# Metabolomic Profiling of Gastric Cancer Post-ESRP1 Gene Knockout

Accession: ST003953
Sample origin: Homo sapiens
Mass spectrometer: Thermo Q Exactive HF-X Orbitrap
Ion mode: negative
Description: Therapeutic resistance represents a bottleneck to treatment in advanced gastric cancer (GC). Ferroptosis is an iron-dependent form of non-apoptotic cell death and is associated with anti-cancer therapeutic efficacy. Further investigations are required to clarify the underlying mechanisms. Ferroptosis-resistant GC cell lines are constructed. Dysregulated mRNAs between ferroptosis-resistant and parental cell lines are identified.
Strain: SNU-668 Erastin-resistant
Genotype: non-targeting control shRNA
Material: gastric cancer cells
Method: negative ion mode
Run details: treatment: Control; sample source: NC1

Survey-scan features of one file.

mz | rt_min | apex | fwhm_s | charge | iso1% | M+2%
80.974 | 2.70 | 1.1e6 | 4 | - | - | -
89.026 | 2.70 | 3.4e5 | 2 | - | - | -
486.054 | 2.71 | 3.3e5 | 3 | - | - | -
91.006 | 2.71 | 2.9e5 | 2 | - | - | -
90.987 | 2.72 | 6.4e5 | 2 | - | - | -
426.068 | 2.72 | 2.8e5 | 3 | - | - | -
345.177 | 2.73 | 3.2e5 | 8 | - | - | -
642.091 | 2.73 | 3.3e5 | 5 | - | - | -
630.577 | 2.73 | 5.4e5 | 4 | - | - | -
223.848 | 2.73 | 4.8e5 | 63 | - | - | -
187.108 | 2.75 | 1.1e6 | 8 | 1 | 10 | -
642.584 | 2.76 | 4.7e5 | 4 | 2 | 41 | -
662.094 | 2.76 | 3.5e5 | 4 | 2 | 58 | -
578.588 | 2.76 | 3.3e5 | 2 | - | - | -
509.573 | 2.76 | 3.0e5 | 5 | - | - | -
437.581 | 2.77 | 3.6e5 | 3 | - | - | -
96.969 | 2.78 | 2.5e6 | 1 | - | - | -
80.974 | 2.78 | 1.1e6 | 4 | - | - | -
654.097 | 2.78 | 4.2e5 | 4 | 2 | 46 | -
501.576 | 2.78 | 3.3e5 | 2 | 2 | 43 | -
446.072 | 2.79 | 3.3e5 | 2 | - | - | -
316.151 | 2.80 | 5.5e5 | 5 | - | - | -
426.560 | 2.80 | 5.3e5 | 2 | 2 | 27 | -
650.580 | 2.80 | 3.0e5 | 4 | 2 | 49 | -
374.156 | 2.80 | 3.0e5 | 5 | - | - | -
231.135 | 2.80 | 2.9e5 | 5 | - | - | -
438.073 | 2.80 | 5.7e5 | 3 | 2 | 41 | -
78.958 | 2.80 | 5.7e5 | 40 | - | - | -
878.908 | 2.80 | 3.9e5 | 3 | 2 | 84 | -
590.594 | 2.81 | 5.7e5 | 3 | - | - | -
579.576 | 2.81 | 3.2e5 | 4 | - | - | -
94.924 | 2.81 | 7.7e5 | 5 | - | - | -
598.591 | 2.81 | 2.8e5 | 3 | - | - | -
96.968 | 2.82 | 2.5e6 | 3 | - | - | -
579.080 | 2.82 | 5.9e5 | 4 | 1 | 27 | -
357.089 | 2.82 | 1.7e6 | 6 | - | - | -
221.093 | 2.82 | 1.5e6 | 5 | 1 | 14 | -
286.091 | 2.82 | 3.2e5 | 5 | - | - | -
286.078 | 2.83 | 3.0e5 | 4 | - | - | -
246.117 | 2.83 | 4.5e5 | 7 | - | - | -
130.086 | 2.84 | 2.1e6 | 11 | - | - | -
254.080 | 2.84 | 5.2e5 | 5 | - | - | -
146.081 | 2.84 | 3.8e5 | 5 | - | - | -
247.112 | 2.84 | 2.9e5 | 4 | - | - | -
267.096 | 2.84 | 7.4e5 | 8 | - | - | -
276.062 | 2.84 | 3.9e5 | 5 | - | - | -
676.269 | 2.84 | 3.7e5 | 4 | 1 | 33 | -
313.089 | 2.85 | 2.9e5 | 5 | - | - | -
227.103 | 2.85 | 1.7e6 | 7 | - | - | -
80.974 | 2.86 | 1.2e6 | 4 | - | - | -
219.845 | 2.86 | 4.0e5 | 61 | - | - | -
610.597 | 2.86 | 3.0e5 | 5 | 2 | 42 | -
344.182 | 2.87 | 3.8e5 | 4 | - | - | -
80.974 | 2.87 | 1.3e6 | 1 | - | - | -
92.927 | 2.89 | 1.3e6 | 6 | - | - | -
96.968 | 2.90 | 2.3e6 | 3 | - | - | -
80.974 | 2.90 | 1.3e6 | 1 | - | - | -
104.953 | 2.90 | 5.3e5 | 49 | - | - | -
259.130 | 2.90 | 7.3e5 | 6 | - | - | -
273.109 | 2.92 | 1.7e6 | 5 | - | - | -
80.974 | 2.93 | 1.2e6 | 2 | - | - | -
209.833 | 2.93 | 1.6e6 | 73 | - | - | -
122.893 | 2.93 | 7.3e5 | 14 | - | - | -
450.162 | 2.93 | 4.0e5 | 4 | 1 | 25 | -
120.954 | 2.94 | 5.8e5 | 25 | - | - | -
392.157 | 2.94 | 5.1e5 | 4 | 1 | 20 | -
225.897 | 2.94 | 4.3e5 | 74 | - | - | -
90.986 | 2.94 | 5.9e5 | 4 | - | - | -
91.005 | 2.95 | 6.1e5 | 1 | - | - | -
315.167 | 2.95 | 7.8e5 | 4 | 1 | 13 | -
91.018 | 2.95 | 6.5e5 | 6 | - | - | -
488.697 | 2.95 | 3.1e5 | 2 | 2 | 62 | -
345.177 | 2.96 | 6.3e5 | 5 | - | - | -
149.027 | 2.96 | 1.1e6 | 7 | - | - | -
302.135 | 2.96 | 3.1e5 | 5 | - | - | -
180.899 | 2.96 | 3.5e5 | 81 | - | - | -
686.140 | 2.97 | 3.0e6 | 4 | 1 | 27 | 9
178.977 | 2.97 | 9.1e5 | 67 | - | - | -
96.968 | 2.98 | 2.2e6 | 3 | - | - | -
80.974 | 2.98 | 1.4e6 | 3 | - | - | -
359.157 | 2.98 | 3.8e5 | 5 | - | - | -
334.141 | 2.98 | 3.2e5 | 4 | - | - | -
117.055 | 2.99 | 4.4e5 | 7 | - | - | -
176.038 | 2.99 | 3.2e5 | 6 | - | - | -
128.034 | 2.99 | 1.2e6 | 10 | - | - | -
96.968 | 3.00 | 2.1e6 | 2 | - | - | -
89.039 | 3.00 | 4.7e5 | 3 | - | - | -
130.086 | 3.01 | 1.6e6 | 1 | - | - | -
92.927 | 3.01 | 1.4e6 | 6 | - | - | -
358.198 | 3.01 | 2.9e5 | 3 | - | - | -
226.965 | 3.02 | 7.1e5 | 46 | - | - | -
92.927 | 3.02 | 1.7e6 | 1 | - | - | -
102.956 | 3.02 | 1.6e6 | 26 | - | - | -
80.974 | 3.02 | 1.4e6 | 3 | - | - | -
94.924 | 3.02 | 1.2e6 | 15 | - | - | -
215.868 | 3.03 | 1.5e6 | 67 | - | - | -
244.130 | 3.03 | 2.1e6 | 5 | 1 | 11 | -
92.927 | 3.04 | 1.6e6 | 1 | - | - | -
765.352 | 3.04 | 2.8e5 | 3 | 1 | 43 | -
96.968 | 3.05 | 2.1e6 | 2 | - | - | -
382.550 | 3.05 | 2.0e6 | 20 | - | - | -
187.873 | 3.05 | 6.0e5 | 69 | - | - | -
80.974 | 3.06 | 1.3e6 | 1 | - | - | -
130.983 | 3.06 | 1.1e6 | 35 | - | - | -
92.927 | 3.07 | 1.5e6 | 3 | - | - | -
82.971 | 3.07 | 6.1e5 | 27 | - | - | -
227.140 | 3.07 | 3.8e5 | 6 | - | - | -
120.954 | 3.08 | 6.3e5 | 9 | - | - | -
371.193 | 3.08 | 4.5e5 | 3 | - | - | -
645.284 | 3.09 | 2.9e5 | 2 | - | - | -
96.968 | 3.09 | 1.9e6 | 2 | - | - | -
91.019 | 3.09 | 5.9e5 | 2 | - | - | -
382.100 | 3.09 | 2.6e6 | 3 | 1 | 16 | 4
114.988 | 3.10 | 3.1e5 | 23 | - | - | -
179.841 | 3.11 | 5.1e5 | 80 | - | - | -
211.022 | 3.11 | 3.0e5 | 4 | - | - | -
90.986 | 3.12 | 5.9e5 | 2 | - | - | -
279.920 | 3.12 | 2.9e5 | 11 | - | - | -
145.050 | 3.12 | 4.1e5 | 4 | - | - | -
274.141 | 3.12 | 3.3e5 | 3 | - | - | -
120.954 | 3.13 | 7.1e5 | 9 | - | - | -
216.937 | 3.13 | 6.7e5 | 33 | - | - | -
217.865 | 3.13 | 9.9e5 | 68 | - | - | -
218.934 | 3.13 | 3.1e5 | 23 | - | - | -
164.926 | 3.13 | 6.9e5 | 85 | - | - | -
130.888 | 3.13 | 6.7e5 | 17 | - | - | -
82.971 | 3.13 | 6.1e5 | 4 | - | - | -
221.842 | 3.13 | 3.0e5 | 56 | - | - | -
102.988 | 3.13 | 2.8e5 | 39 | - | - | -
415.230 | 3.14 | 2.1e6 | 3 | 1 | 17 | -
96.968 | 3.14 | 2.0e6 | 4 | - | - | -
262.930 | 3.14 | 8.7e5 | 21 | - | - | -
110.925 | 3.14 | 5.4e5 | 16 | - | - | -
383.051 | 3.14 | 5.9e5 | 20 | - | - | -
138.920 | 3.15 | 2.6e6 | 23 | - | - | -
130.983 | 3.15 | 1.1e6 | 8 | - | - | -
272.959 | 3.15 | 9.5e5 | 28 | - | - | -
259.816 | 3.15 | 8.3e5 | 66 | - | - | -
278.114 | 3.15 | 6.1e5 | 3 | 1 | 17 | -
254.898 | 3.15 | 5.8e5 | 15 | - | - | -
264.927 | 3.15 | 5.7e5 | 18 | - | - | -
142.914 | 3.15 | 5.5e5 | 22 | - | - | -
155.910 | 3.15 | 4.7e5 | 16 | - | - | -
157.907 | 3.15 | 3.8e5 | 15 | - | - | -
206.972 | 3.15 | 2.8e5 | 44 | - | - | -
163.896 | 3.15 | 4.5e5 | 35 | - | - | -
80.974 | 3.15 | 1.5e6 | 5 | - | - | -
128.891 | 3.15 | 6.8e5 | 18 | - | - | -
132.885 | 3.15 | 2.9e5 | 16 | - | - | -
182.929 | 3.16 | 2.8e5 | 11 | - | - | -
165.939 | 3.16 | 5.5e5 | 20 | - | - | -
175.968 | 3.16 | 5.5e5 | 22 | - | - | -
139.921 | 3.16 | 3.9e5 | 18 | - | - | -
150.946 | 3.16 | 2.7e6 | 37 | - | - | -
257.819 | 3.16 | 2.3e6 | 72 | - | - | -
255.822 | 3.16 | 2.2e6 | 72 | - | - | -
140.917 | 3.16 | 1.9e6 | 22 | - | - | -
122.951 | 3.16 | 3.2e5 | 26 | - | - | -
92.927 | 3.17 | 1.7e6 | 5 | - | - | -
159.978 | 3.17 | 1.3e6 | 51 | - | - | -
119.946 | 3.17 | 7.1e5 | 25 | - | - | -
252.901 | 3.17 | 6.4e5 | 15 | - | - | -
177.844 | 3.17 | 5.1e5 | 74 | - | - | -
189.870 | 3.17 | 4.1e5 | 69 | - | - | -
274.956 | 3.17 | 3.3e5 | 22 | - | - | -
152.943 | 3.17 | 3.2e5 | 23 | - | - | -
90.987 | 3.17 | 6.8e5 | 2 | - | - | -
373.172 | 3.17 | 4.3e5 | 9 | 1 | 15 | -
149.949 | 3.18 | 7.9e5 | 28 | - | - | -
747.353 | 3.18 | 6.6e5 | 3 | 1 | 43 | -
92.927 | 3.18 | 1.6e6 | 1 | - | - | -
160.975 | 3.18 | 1.5e6 | 53 | - | - | -
336.120 | 3.18 | 8.0e5 | 4 | 1 | 15 | -
171.011 | 3.18 | 7.4e5 | 8 | - | - | -
221.093 | 3.18 | 4.1e5 | 4 | - | - | -
112.922 | 3.18 | 3.9e5 | 19 | - | - | -
170.870 | 3.19 | 3.5e5 | 30 | - | - | -
163.839 | 3.20 | 8.4e5 | 19 | - | - | -
165.836 | 3.20 | 6.6e5 | 18 | - | - | -
392.157 | 3.20 | 4.3e5 | 4 | - | - | -
335.136 | 3.21 | 7.7e5 | 3 | 1 | 23 | -
119.946 | 3.21 | 1.1e6 | 2 | - | - | -
271.070 | 3.21 | 1.9e6 | 3 | 1 | 15 | -
261.041 | 3.21 | 1.7e6 | 3 | 1 | 13 | -
297.005 | 3.21 | 1.1e6 | 3 | 1 | 19 | 79
363.924 | 3.21 | 5.0e5 | 3 | - | - | -
407.172 | 3.21 | 3.0e5 | 2 | 1 | 34 | -
317.062 | 3.22 | 2.8e6 | 3 | 1 | 20 | 14
307.034 | 3.22 | 1.9e6 | 3 | 1 | 20 | 42
92.927 | 3.22 | 1.9e6 | 3 | - | - | -
465.118 | 3.22 | 1.0e6 | 3 | 1 | 36 | 39
365.920 | 3.22 | 4.8e5 | 3 | - | - | -
429.153 | 3.22 | 3.9e5 | 2 | - | - | -
475.146 | 3.22 | 3.8e5 | 2 | 1 | 37 | -
116.049 | 3.22 | 2.0e6 | 2 | - | - | -
239.059 | 3.22 | 7.7e5 | 3 | 1 | 14 | 31
142.065 | 3.22 | 6.6e5 | 3 | - | - | -
249.088 | 3.22 | 4.5e5 | 3 | - | - | -
277.015 | 3.22 | 3.4e5 | 4 | - | - | -
263.038 | 3.23 | 5.2e5 | 3 | - | - | -
92.927 | 3.23 | 2.1e6 | 4 | - | - | -
122.893 | 3.23 | 7.1e5 | 9 | - | - | -
144.922 | 3.23 | 3.7e5 | 8 | - | - | -
121.943 | 3.23 | 4.9e5 | 32 | - | - | -
227.103 | 3.24 | 2.0e6 | 4 | 1 | 12 | -
96.968 | 3.24 | 1.9e6 | 5 | - | - | -
460.068 | 3.25 | 1.3e6 | 3 | 1 | 31 | 82
331.060 | 3.25 | 7.4e5 | 3 | 1 | 14 | -
470.096 | 3.25 | 5.7e5 | 4 | 1 | 36 | 59
259.076 | 3.25 | 5.2e5 | 4 | - | - | -
327.990 | 3.25 | 3.6e5 | 7 | - | - | -
369.033 | 3.25 | 3.1e5 | 3 | - | - | -
200.079 | 3.25 | 3.1e5 | 4 | - | - | -
200.034 | 3.25 | 3.0e5 | 5 | - | - | -
119.946 | 3.26 | 1.4e6 | 18 | - | - | -
367.036 | 3.26 | 8.1e5 | 3 | - | - | -
409.005 | 3.26 | 4.3e5 | 7 | - | - | -
256.994 | 3.26 | 3.2e5 | 5 | - | - | -
82.971 | 3.26 | 7.4e5 | 10 | - | - | -
199.976 | 3.26 | 6.6e5 | 3 | - | - | -
160.935 | 3.26 | 4.5e5 | 9 | - | - | -
623.131 | 3.26 | 3.8e5 | 3 | 1 | 37 | 83
302.135 | 3.26 | 3.7e5 | 4 | - | - | -
259.985 | 3.26 | 3.5e5 | 5 | - | - | -
517.225 | 3.26 | 3.0e5 | 3 | - | - | -
319.096 | 3.26 | 2.9e5 | 4 | - | - | -
244.038 | 3.27 | 2.0e6 | 4 | 1 | 13 | 33
257.988 | 3.27 | 1.9e6 | 6 | - | - | -
80.974 | 3.27 | 1.7e6 | 7 | - | - | -
128.034 | 3.27 | 1.3e6 | 9 | - | - | -
115.920 | 3.27 | 1.2e6 | 13 | - | - | -
136.891 | 3.27 | 9.8e5 | 16 | - | - | -
280.955 | 3.27 | 5.4e5 | 3 | - | - | -
117.018 | 3.27 | 5.0e5 | 34 | - | - | -
327.899 | 3.27 | 4.6e5 | 5 | - | - | -
124.890 | 3.27 | 4.0e5 | 17 | - | - | -
461.009 | 3.27 | 3.2e5 | 4 | - | - | -
162.055 | 3.27 | 3.6e6 | 4 | 1 | 11 | -
234.009 | 3.27 | 3.5e6 | 4 | 1 | 12 | 72
134.894 | 3.27 | 2.9e6 | 10 | - | - | -
465.046 | 3.27 | 2.7e6 | 4 | 1 | 34 | 88
130.086 | 3.27 | 1.7e6 | 18 | - | - | -
323.905 | 3.27 | 1.6e6 | 5 | - | - | -
419.054 | 3.27 | 1.4e6 | 4 | 1 | 27 | 64
620.078 | 3.27 | 1.2e6 | 3 | 1 | 41 | 43
279.039 | 3.27 | 9.4e5 | 10 | 1 | 12 | 39
326.903 | 3.27 | 9.0e5 | 6 | - | - | -
397.072 | 3.27 | 8.2e5 | 3 | 1 | 16 | 75
328.187 | 3.27 | 6.0e5 | 3 | - | - | -
199.029 | 3.27 | 5.9e5 | 3 | - | - | -
324.894 | 3.27 | 5.3e5 | 7 | - | - | -
525.002 | 3.27 | 4.3e5 | 4 | - | - | -
200.018 | 3.27 | 3.9e5 | 3 | - | - | -
238.003 | 3.27 | 3.8e5 | 4 | - | - | -
125.015 | 3.27 | 2.9e5 | 4 | - | - | -
497.188 | 3.27 | 2.8e5 | 3 | - | - | -
457.015 | 3.28 | 3.7e6 | 4 | 1 | 28 | 39
455.018 | 3.28 | 3.2e6 | 4 | 1 | 30 | -
255.991 | 3.28 | 3.0e6 | 5 | - | - | -
325.902 | 3.28 | 1.6e6 | 5 | - | - | -
148.043 | 3.28 | 1.3e6 | 5 | - | - | -
142.050 | 3.28 | 1.3e6 | 4 | - | - | -
226.031 | 3.28 | 1.2e6 | 4 | 1 | 11 | 34
122.893 | 3.28 | 1.1e6 | 18 | - | - | -
618.081 | 3.28 | 9.1e5 | 3 | 1 | 50 | -
469.041 | 3.28 | 5.1e5 | 4 | 1 | 27 | -
488.966 | 3.28 | 3.8e5 | 3 | - | - | -
271.965 | 3.28 | 3.8e5 | 5 | - | - | -
319.958 | 3.28 | 3.2e5 | 6 | - | - | -
486.968 | 3.28 | 3.0e5 | 3 | - | - | -
281.994 | 3.29 | 4.6e5 | 7 | - | - | -
283.010 | 3.29 | 4.3e5 | 4 | - | - | -
523.005 | 3.29 | 3.9e5 | 5 | - | - | -
359.877 | 3.29 | 3.5e5 | 8 | - | - | -
135.894 | 3.29 | 3.3e5 | 17 | - | - | -
360.871 | 3.29 | 2.9e6 | 9 | - | - | -
328.900 | 3.29 | 7.6e5 | 7 | - | - | -
346.161 | 3.29 | 7.3e5 | 8 | - | - | -
248.013 | 3.29 | 6.4e5 | 4 | - | - | -
253.050 | 3.29 | 5.9e5 | 4 | - | - | -
317.961 | 3.29 | 3.8e5 | 6 | - | - | -
329.003 | 3.29 | 3.8e5 | 10 | - | - | -
146.965 | 3.29 | 1.5e6 | 20 | - | - | -
305.978 | 3.29 | 7.5e5 | 12 | - | - | -
322.897 | 3.29 | 4.8e5 | 8 | - | - | -
330.167 | 3.30 | 7.5e5 | 3 | - | - | -
304.983 | 3.30 | 5.3e5 | 13 | - | - | -
199.980 | 3.30 | 4.1e5 | 2 | - | - | -
89.009 | 3.30 | 3.8e5 | 2 | - | - | -
301.984 | 3.30 | 3.2e6 | 14 | - | - | -
358.874 | 3.30 | 2.5e6 | 9 | - | - | -
314.010 | 3.30 | 1.8e6 | 12 | 1 | 17 | 12
181.050 | 3.30 | 1.5e6 | 4 | 1 | 12 | -
295.949 | 3.30 | 9.3e5 | 16 | 1 | 20 | -
318.974 | 3.30 | 4.8e5 | 12 | 1 | 26 | 74
279.098 | 3.31 | 3.2e6 | 4 | 1 | 14 | -
362.868 | 3.31 | 1.4e6 | 9 | 1 | 13 | 27
261.088 | 3.31 | 8.8e5 | 4 | - | - | -
291.955 | 3.31 | 2.1e6 | 16 | - | - | -
313.015 | 3.31 | 8.5e5 | 11 | - | - | -
278.114 | 3.31 | 7.6e5 | 5 | 1 | 17 | -
316.151 | 3.31 | 6.3e5 | 6 | - | - | -
359.139 | 3.31 | 5.6e5 | 4 | - | - | -
139.006 | 3.31 | 2.8e5 | 8 | - | - | -
294.954 | 3.32 | 3.8e5 | 18 | - | - | -
361.874 | 3.32 | 3.7e5 | 9 | - | - | -
333.091 | 3.32 | 3.5e5 | 3 | - | - | -
168.835 | 3.32 | 3.3e5 | 22 | - | - | -
332.059 | 3.32 | 2.0e6 | 3 | 1 | 12 | 33
198.027 | 3.32 | 1.4e6 | 3 | - | - | -
387.188 | 3.32 | 6.8e5 | 5 | - | - | -
301.080 | 3.32 | 3.8e5 | 4 | - | - | -
393.141 | 3.32 | 3.0e5 | 5 | - | - | -
92.927 | 3.33 | 2.0e6 | 2 | - | - | -
90.986 | 3.33 | 6.8e5 | 2 | - | - | -
342.087 | 3.33 | 5.9e5 | 2 | - | - | -
134.046 | 3.33 | 6.9e5 | 3 | - | - | -
302.986 | 3.33 | 6.1e5 | 12 | - | - | -
495.172 | 3.33 | 4.3e5 | 3 | - | - | -
292.957 | 3.33 | 3.9e5 | 14 | - | - | -
303.981 | 3.33 | 2.4e6 | 14 | - | - | -
380.000 | 3.33 | 3.4e5 | 12 | - | - | -
111.019 | 3.34 | 1.5e6 | 13 | - | - | -
158.081 | 3.34 | 1.2e6 | 5 | 1 | 10 | -
170.832 | 3.34 | 4.7e5 | 22 | - | - | -
371.968 | 3.34 | 4.1e5 | 13 | - | - | -
293.952 | 3.34 | 2.2e6 | 17 | - | - | -
198.085 | 3.34 | 5.4e5 | 3 | - | - | -
89.039 | 3.35 | 4.1e5 | 5 | - | - | -
80.974 | 3.36 | 1.7e6 | 4 | - | - | -
263.134 | 3.36 | 5.8e5 | 12 | 1 | 19 | -
369.971 | 3.36 | 5.0e5 | 15 | - | - | -
259.112 | 3.36 | 3.9e5 | 4 | - | - | -
89.039 | 3.36 | 3.9e5 | 1 | - | - | -
92.927 | 3.37 | 2.2e6 | 3 | - | - | -
261.137 | 3.37 | 1.8e6 | 12 | - | - | -
271.166 | 3.37 | 9.2e5 | 14 | - | - | -
291.098 | 3.38 | 3.8e5 | 3 | - | - | -
374.156 | 3.38 | 6.5e5 | 6 | 1 | 23 | -
80.974 | 3.38 | 1.8e6 | 3 | - | - | -
108.901 | 3.38 | 4.2e5 | 23 | - | - | -
89.008 | 3.39 | 4.3e5 | 9 | - | - | -
366.130 | 3.39 | 4.5e5 | 3 | - | - | -
288.156 | 3.40 | 4.2e5 | 11 | - | - | -
92.927 | 3.40 | 2.3e6 | 3 | - | - | -
130.983 | 3.41 | 1.1e6 | 6 | - | - | -
316.151 | 3.41 | 6.3e5 | 4 | - | - | -
96.968 | 3.43 | 1.6e6 | 3 | - | - | -
80.974 | 3.44 | 1.9e6 | 1 | - | - | -
297.066 | 3.44 | 5.9e5 | 3 | - | - | -
229.155 | 3.44 | 5.6e5 | 4 | - | - | -
92.927 | 3.45 | 2.4e6 | 4 | - | - | -
102.956 | 3.45 | 1.7e6 | 15 | - | - | -
398.204 | 3.45 | 4.7e5 | 3 | - | - | -
213.889 | 3.45 | 3.6e5 | 14 | - | - | -
192.975 | 3.45 | 2.9e5 | 21 | - | - | -
388.172 | 3.45 | 8.7e5 | 3 | 1 | 18 | -
235.926 | 3.45 | 3.4e5 | 58 | - | - | -
267.081 | 3.46 | 9.2e5 | 4 | - | - | -
96.959 | 3.46 | 3.2e6 | 12 | - | - | -
96.968 | 3.47 | 1.6e6 | 8 | - | - | -
225.897 | 3.47 | 3.7e5 | 73 | - | - | -
410.156 | 3.48 | 6.5e5 | 3 | 1 | 25 | -
96.959 | 3.49 | 2.6e6 | 1 | - | - | -
360.177 | 3.49 | 4.5e5 | 4 | - | - | -
108.901 | 3.49 | 4.7e5 | 4 | - | - | -
207.931 | 3.51 | 4.9e5 | 46 | - | - | -
414.199 | 3.51 | 4.4e5 | 2 | - | - | -
92.927 | 3.52 | 2.6e6 | 3 | - | - | -
784.149 | 3.52 | 1.0e6 | 5 | 1 | 33 | 17
259.130 | 3.52 | 5.3e5 | 3 | - | - | -
350.135 | 3.52 | 3.1e5 | 4 | - | - | -
401.203 | 3.52 | 2.9e5 | 3 | - | - | -
80.974 | 3.52 | 2.0e6 | 3 | - | - | -
190.928 | 3.52 | 3.7e5 | 55 | - | - | -
129.055 | 3.52 | 2.1e6 | 6 | 1 | 9 | -
284.161 | 3.54 | 4.3e5 | 6 | - | - | -
220.064 | 3.54 | 2.2e6 | 4 | 1 | 11 | 5
213.022 | 3.55 | 3.7e5 | 5 | - | - | -
96.959 | 3.56 | 2.7e6 | 8 | - | - | -
80.974 | 3.57 | 2.1e6 | 5 | - | - | -
277.122 | 3.57 | 5.8e5 | 3 | - | - | -
342.166 | 3.57 | 4.7e5 | 3 | - | - | -
313.099 | 3.57 | 4.7e5 | 3 | - | - | -
92.927 | 3.57 | 2.7e6 | 3 | - | - | -
119.946 | 3.58 | 1.0e6 | 3 | - | - | -
197.902 | 3.58 | 5.2e5 | 56 | - | - | -
130.983 | 3.60 | 1.3e6 | 12 | - | - | -
108.901 | 3.60 | 4.7e5 | 6 | - | - | -
638.351 | 3.60 | 3.0e5 | 7 | - | - | -
197.858 | 3.61 | 2.9e5 | 7 | - | - | -
96.968 | 3.62 | 1.4e6 | 18 | - | - | -
92.927 | 3.63 | 2.7e6 | 3 | - | - | -
128.891 | 3.63 | 1.8e6 | 12 | - | - | -
618.207 | 3.64 | 1.0e6 | 3 | 1 | 32 | -
108.901 | 3.64 | 5.4e5 | 3 | - | - | -
159.981 | 3.64 | 3.0e5 | 22 | - | - | -
92.927 | 3.65 | 2.7e6 | 2 | - | - | -
120.954 | 3.65 | 1.0e6 | 17 | - | - | -
80.974 | 3.66 | 2.2e6 | 6 | - | - | -
